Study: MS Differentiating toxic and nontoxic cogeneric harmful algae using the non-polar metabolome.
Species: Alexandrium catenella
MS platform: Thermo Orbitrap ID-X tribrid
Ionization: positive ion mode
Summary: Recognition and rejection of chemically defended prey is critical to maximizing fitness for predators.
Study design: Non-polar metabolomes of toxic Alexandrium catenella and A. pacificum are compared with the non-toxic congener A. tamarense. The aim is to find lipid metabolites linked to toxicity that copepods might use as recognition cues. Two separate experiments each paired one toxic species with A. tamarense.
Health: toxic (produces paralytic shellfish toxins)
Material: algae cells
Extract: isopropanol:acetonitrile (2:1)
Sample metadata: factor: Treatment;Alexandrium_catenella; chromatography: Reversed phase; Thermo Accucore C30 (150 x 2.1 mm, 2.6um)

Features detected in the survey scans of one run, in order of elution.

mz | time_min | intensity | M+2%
866.781 | 7.85 | 1.3e6 | -
1447.038 | 7.85 | 8.5e5 | 45
1017.868 | 7.85 | 5.0e5 | -
830.723 | 7.85 | 4.4e5 | -
992.857 | 7.85 | 4.0e5 | -
906.754 | 7.86 | 3.9e6 | 20
1040.864 | 7.86 | 3.1e6 | 31
975.741 | 7.86 | 1.6e6 | -
892.797 | 7.86 | 1.3e6 | -
1067.883 | 7.86 | 1.1e6 | -
1148.864 | 7.86 | 9.8e5 | -
977.836 | 7.86 | 4.6e5 | -
850.698 | 7.87 | 2.9e6 | -
1847.506 | 7.87 | 1.9e6 | 74
1073.836 | 7.87 | 8.6e5 | -
1675.388 | 7.87 | 4.8e5 | -
872.770 | 7.88 | 4.0e6 | -
849.694 | 7.88 | 2.9e6 | -
823.679 | 7.88 | 2.1e6 | -
900.801 | 7.88 | 1.1e6 | -
1700.399 | 7.88 | 1.1e6 | 99
886.787 | 7.88 | 7.4e5 | -
1824.505 | 7.88 | 5.6e5 | -
684.650 | 7.88 | 4.8e5 | -
902.817 | 7.89 | 4.6e6 | -
173.449 | 7.89 | 1.5e6 | -
1874.524 | 7.89 | 1.0e6 | -
950.817 | 7.90 | 3.4e6 | -
1645.427 | 7.90 | 3.3e6 | -
1776.431 | 7.90 | 2.1e6 | -
935.781 | 7.90 | 1.9e6 | -
1726.412 | 7.90 | 1.4e6 | -
173.448 | 7.91 | 2.5e6 | -
523.472 | 7.91 | 1.8e6 | -
1620.416 | 7.91 | 1.6e6 | -
936.801 | 7.91 | 1.6e6 | -
1850.593 | 7.91 | 7.3e5 | -
888.182 | 7.91 | 6.3e5 | -
877.729 | 7.92 | 1.6e6 | -
857.743 | 7.92 | 1.1e6 | -
649.519 | 7.92 | 1.0e6 | -
596.476 | 7.92 | 8.2e5 | -
1693.428 | 7.93 | 2.8e6 | -
1750.415 | 7.93 | 2.3e6 | -
887.193 | 7.93 | 8.3e5 | -
902.414 | 7.93 | 7.9e5 | -
545.457 | 7.93 | 6.8e5 | -
549.488 | 7.93 | 3.4e6 | -
595.472 | 7.93 | 1.3e6 | -
524.475 | 7.93 | 1.2e6 | -
915.684 | 7.93 | 1.1e6 | -
1072.833 | 7.93 | 1.1e6 | -
780.708 | 7.94 | 1.9e6 | -
1777.434 | 7.95 | 2.3e6 | -
856.739 | 7.95 | 1.4e6 | -
1724.399 | 7.95 | 1.1e6 | -
1112.886 | 7.95 | 5.6e5 | -
1646.447 | 7.96 | 3.3e6 | -
954.791 | 7.96 | 2.0e6 | -
536.438 | 7.96 | 1.2e6 | -
904.824 | 7.96 | 9.3e5 | -
1174.880 | 7.97 | 3.9e6 | -
949.795 | 7.97 | 3.2e6 | -
1823.505 | 7.97 | 2.9e6 | 103
790.765 | 7.97 | 1.8e6 | -
1822.493 | 7.97 | 9.9e5 | -
910.786 | 7.97 | 9.6e5 | -
764.749 | 7.97 | 9.3e5 | -
891.886 | 7.97 | 6.8e5 | -
876.802 | 7.97 | 5.5e5 | -
766.650 | 7.98 | 1.9e6 | -
371.316 | 7.98 | 1.6e6 | -
1098.848 | 7.98 | 1.2e6 | -
1802.446 | 7.98 | 1.2e6 | 69
1848.509 | 7.98 | 1.1e6 | -
1873.521 | 7.98 | 6.8e5 | -
1852.531 | 7.98 | 5.3e5 | -
361.222 | 7.98 | 5.0e5 | -
1073.836 | 7.98 | 4.4e5 | -
1030.880 | 7.99 | 3.0e6 | 26
1040.864 | 7.99 | 2.5e6 | 33
951.741 | 7.99 | 2.0e6 | 27
1850.525 | 7.99 | 1.5e6 | -
877.869 | 7.99 | 7.2e5 | -
1828.462 | 7.99 | 6.3e5 | -
824.682 | 7.99 | 4.8e5 | -
1054.880 | 8.00 | 1.7e6 | 26
932.770 | 8.00 | 1.5e6 | -
975.821 | 8.00 | 1.1e6 | -
1163.904 | 8.00 | 7.2e5 | -
458.420 | 8.00 | 6.3e5 | -
338.342 | 8.00 | 4.6e5 | -
944.770 | 8.01 | 4.6e6 | -
478.389 | 8.01 | 4.4e6 | -
492.405 | 8.01 | 1.8e6 | -
1186.901 | 8.01 | 1.6e6 | -
975.741 | 8.01 | 1.2e6 | 28
999.821 | 8.01 | 7.4e5 | -
279.159 | 8.01 | 7.4e5 | -
1162.901 | 8.01 | 6.2e5 | -
